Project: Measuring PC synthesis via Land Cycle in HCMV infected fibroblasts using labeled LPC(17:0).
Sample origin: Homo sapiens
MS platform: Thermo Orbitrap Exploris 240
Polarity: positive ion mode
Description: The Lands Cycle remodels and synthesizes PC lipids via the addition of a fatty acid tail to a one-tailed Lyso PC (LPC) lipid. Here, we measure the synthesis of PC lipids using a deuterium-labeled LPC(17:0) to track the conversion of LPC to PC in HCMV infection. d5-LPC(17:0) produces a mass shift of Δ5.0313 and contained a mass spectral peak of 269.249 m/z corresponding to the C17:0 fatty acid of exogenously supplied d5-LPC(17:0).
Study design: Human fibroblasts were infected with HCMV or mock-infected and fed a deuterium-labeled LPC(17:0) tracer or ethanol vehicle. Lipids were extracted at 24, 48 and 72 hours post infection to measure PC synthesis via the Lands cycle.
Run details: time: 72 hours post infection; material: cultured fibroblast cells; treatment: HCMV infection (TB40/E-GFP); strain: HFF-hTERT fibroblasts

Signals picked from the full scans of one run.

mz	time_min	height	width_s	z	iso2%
590.5871	8.60	1.9e5	3	-	-
666.6393	8.60	1.7e5	4	-	-
808.6209	8.60	1.6e5	12	-	-
773.6522	8.60	1.5e5	5	-	-
623.5008	8.60	1.1e5	4	-	-
618.5453	8.60	1.0e5	5	-	-
878.6845	8.61	4.7e5	4	1	-
800.6520	8.61	2.2e5	33	1	-
854.6619	8.61	2.1e5	20	1	-
782.6498	8.61	1.8e5	6	1	-
922.6909	8.61	1.7e5	3	-	-
765.6425	8.61	1.3e5	18	-	-
866.7432	8.61	1.2e5	6	-	-
877.6884	8.61	1.2e5	3	-	-
668.5823	8.61	1.1e5	16	-	-
848.6124	8.61	8.0e4	9	1	-
906.7740	8.61	7.7e4	9	-	-
625.2365	8.61	6.2e4	13	-	-
788.5435	8.61	5.7e4	7	-	-
659.5011	8.61	5.7e4	4	-	-
415.2116	8.61	4.9e4	3	-	-
632.6337	8.63	7.1e5	4	1	-
638.5716	8.63	6.7e5	7	1	11
758.6051	8.63	6.1e5	7	1	-
643.5269	8.63	5.1e5	7	1	-
850.6519	8.63	5.0e5	4	1	-
722.6653	8.63	3.9e5	6	1	-
902.6652	8.63	3.3e5	4	1	-
780.5870	8.63	3.3e5	7	1	-
860.6743	8.63	2.2e5	5	1	-
856.7027	8.63	2.0e5	3	-	-
899.8011	8.63	2.0e5	3	1	-
650.6443	8.63	1.9e5	3	-	-
760.6214	8.63	1.1e5	9	-	-
686.5716	8.63	1.1e5	3	-	-
892.6373	8.63	1.1e5	4	-	-
919.6559	8.63	1.1e5	2	-	-
503.3560	8.63	7.6e4	33	-	-
521.3667	8.63	7.0e4	26	-	-
277.1797	8.63	6.9e4	16	-	-
613.1808	8.63	5.4e4	7	-	-
802.5689	8.64	1.2e5	6	1	-
850.6839	8.64	9.2e4	16	-	-
517.4466	8.64	7.9e4	21	-	-
876.7637	8.64	7.0e4	7	-	-
708.6496	8.64	6.7e4	5	-	-
773.5878	8.64	5.3e4	6	-	-
538.5387	8.64	4.9e4	15	-	-
698.2545	8.66	6.6e5	4	1	33
656.5951	8.66	4.4e5	4	1	-
603.5346	8.66	3.8e5	7	1	-
694.7180	8.66	3.6e5	4	1	-
735.7332	8.66	2.0e5	4	1	-
680.7023	8.66	1.7e5	3	-	-
848.6517	8.66	1.3e5	22	1	-
761.7290	8.66	8.9e4	4	-	-
809.6245	8.66	8.3e4	20	-	-
569.3664	8.66	6.6e4	16	-	-
793.6740	8.66	6.2e4	13	-	-
302.3053	8.66	5.1e4	19	-	-
746.6653	8.67	2.8e5	4	1	-
820.7009	8.67	1.5e5	4	-	-
645.5448	8.67	1.3e5	3	-	-
713.5863	8.67	1.2e5	3	-	-
939.8321	8.67	8.8e4	3	-	-
830.6025	8.67	6.7e4	17	-	-
546.3595	8.67	5.4e4	22	-	-
662.5716	8.68	5.5e5	4	1	-
667.5269	8.68	3.1e5	5	1	-
849.6806	8.68	1.5e5	15	-	-
565.5188	8.68	1.1e5	4	-	-
649.5166	8.68	8.5e4	7	-	-
761.6244	8.68	6.3e4	6	-	-
462.2658	8.68	6.3e4	53	-	-
721.5943	8.68	5.0e4	3	-	-
874.6518	8.70	2.5e5	30	1	-
806.6029	8.70	1.1e5	9	1	-
1132.2936	8.70	8.3e4	5	1	-
644.5611	8.70	7.9e4	3	-	-
1130.2941	8.70	7.3e4	5	1	-
808.6654	8.71	2.0e5	7	1	-
790.6546	8.71	1.7e5	15	-	-
892.7589	8.71	8.6e4	7	1	-
684.6495	8.71	7.4e4	7	-	-
636.5922	8.71	5.7e4	8	-	-
672.6289	8.71	5.4e4	4	-	-
846.6806	8.72	9.8e4	8	-	-
548.5037	8.72	8.5e4	4	-	-
507.3655	8.72	6.8e4	14	-	-
286.3015	8.72	6.0e4	18	-	-
784.6211	8.74	2.5e5	9	1	-
916.6775	8.74	1.8e5	25	1	-
874.7479	8.74	8.1e4	15	-	-
409.1621	8.74	6.6e4	24	-	-
429.1456	8.74	5.3e4	8	-	-
824.6521	8.75	3.9e5	33	1	-
706.6129	8.75	2.8e5	4	1	-
896.6336	8.75	1.1e5	28	-	-
791.6582	8.75	1.1e5	15	-	-
689.5869	8.75	1.0e5	3	-	-
688.5868	8.75	7.7e4	3	-	-
836.6938	8.76	3.3e5	4	-	-
803.7000	8.76	8.3e4	7	-	-
858.6362	8.76	7.4e4	5	-	-
626.5716	8.76	6.9e4	3	-	-
660.6285	8.78	8.0e4	3	-	-
682.6111	8.78	6.7e4	6	-	-
802.6315	8.79	5.7e5	8	1	15
895.6390	8.79	2.2e5	13	-	-
824.6132	8.79	2.1e5	7	1	-
973.6557	8.79	1.3e5	13	1	-
687.1991	8.79	1.3e5	23	-	-
846.5947	8.79	8.8e4	6	1	-
405.2101	8.79	5.6e4	24	-	-
1444.4011	8.81	2.1e5	3	1	-
850.6674	8.81	1.9e5	20	-	-
838.1821	8.81	1.3e5	5	-	-
1442.4017	8.81	1.1e5	3	-	-
800.7331	8.81	1.0e5	3	-	-
766.5805	8.81	7.5e4	12	-	-
754.5353	8.81	4.9e4	6	-	-
723.7333	8.82	6.8e5	4	1	-
749.7290	8.82	2.4e5	3	1	-
721.5946	8.82	2.3e5	5	1	-
834.6360	8.82	1.8e5	5	1	-
709.7176	8.82	1.6e5	3	-	-
586.5918	8.82	1.5e5	4	-	-
636.6286	8.82	1.4e5	3	-	-
716.6393	8.82	1.2e5	4	-	-
660.5691	8.82	1.1e5	3	-	-
894.6839	8.82	1.0e5	9	-	-
856.6179	8.82	9.1e4	4	-	-
748.7347	8.82	6.9e4	7	-	-
492.4261	8.82	5.7e4	9	-	-
593.4659	8.82	5.3e4	31	-	-
905.6679	8.83	5.9e5	11	1	-
892.6778	8.83	5.0e5	18	-	-
848.6937	8.83	2.7e5	4	1	-
648.6091	8.83	2.4e5	3	1	-
664.6239	8.83	1.5e5	4	-	-
899.6510	8.83	1.4e5	11	1	-
1235.3607	8.83	1.1e5	3	1	-
967.6387	8.83	8.6e4	12	1	-
1037.7978	8.83	7.9e4	4	-	-
880.6772	8.83	7.3e4	18	-	-
963.6264	8.83	6.8e4	10	-	-
1234.3606	8.83	6.4e4	4	-	-
665.5692	8.83	5.9e4	14	-	-
371.3156	8.83	5.6e4	11	-	-
299.0616	8.83	5.2e4	31	-	-
828.6468	8.85	6.0e5	6	1	19
826.7119	8.85	2.3e5	5	1	-
850.6285	8.85	2.2e5	6	1	-
922.6587	8.85	2.2e5	12	1	-
896.6422	8.85	9.7e4	5	-	-
740.6395	8.85	9.3e4	16	-	-
872.6102	8.85	8.8e4	5	-	-
732.4992	8.85	8.3e4	3	-	-
832.6191	8.85	6.0e4	15	-	-
702.3995	8.85	5.5e4	16	-	-
1035.6266	8.85	5.1e4	7	-	-
663.4956	8.86	6.6e5	4	1	-
724.6444	8.86	4.3e5	4	1	-
669.5769	8.86	2.9e5	4	-	-
664.5870	8.86	2.3e5	4	-	-
625.5396	8.86	2.1e5	4	-	-
715.5088	8.86	1.6e5	4	1	-
732.6283	8.86	1.2e5	3	-	-
811.6399	8.86	1.2e5	8	-	-
577.5174	8.86	9.2e4	7	-	-
931.6834	8.86	6.8e4	5	-	-
399.3379	8.86	5.5e4	33	-	-
696.6058	8.87	5.8e5	4	1	-
686.5840	8.87	5.3e5	4	1	-
893.6811	8.87	3.2e5	18	-	-
673.6292	8.87	2.0e5	4	-	-
738.5977	8.87	1.7e5	4	-	-
692.6348	8.87	1.5e5	5	-	-
827.6714	8.87	1.4e5	21	-	-
747.7331	8.87	1.3e5	4	-	-
851.6707	8.87	1.2e5	17	-	-
857.6813	8.87	1.1e5	16	-	-
721.7175	8.87	1.0e5	4	-	-
907.6744	8.87	1.0e5	11	-	-
625.2363	8.87	8.9e4	18	-	-
558.4211	8.87	7.1e4	20	-	-
514.3949	8.87	6.7e4	27	-	-
918.6161	8.87	6.6e4	25	-	-
451.3611	8.87	6.1e4	24	-	-
908.7899	8.87	6.0e4	12	-	-
225.1961	8.87	5.6e4	25	-	-
735.7332	8.89	6.4e5	4	1	-
612.6074	8.89	4.4e5	4	1	-
863.6963	8.89	3.2e5	11	1	14
774.7484	8.89	2.2e5	4	-	-
692.6658	8.89	2.0e5	3	-	-
707.7018	8.89	1.8e5	4	1	-
761.7289	8.89	1.6e5	3	-	-
695.6102	8.89	1.5e5	3	-	-
766.6551	8.89	1.4e5	13	1	-
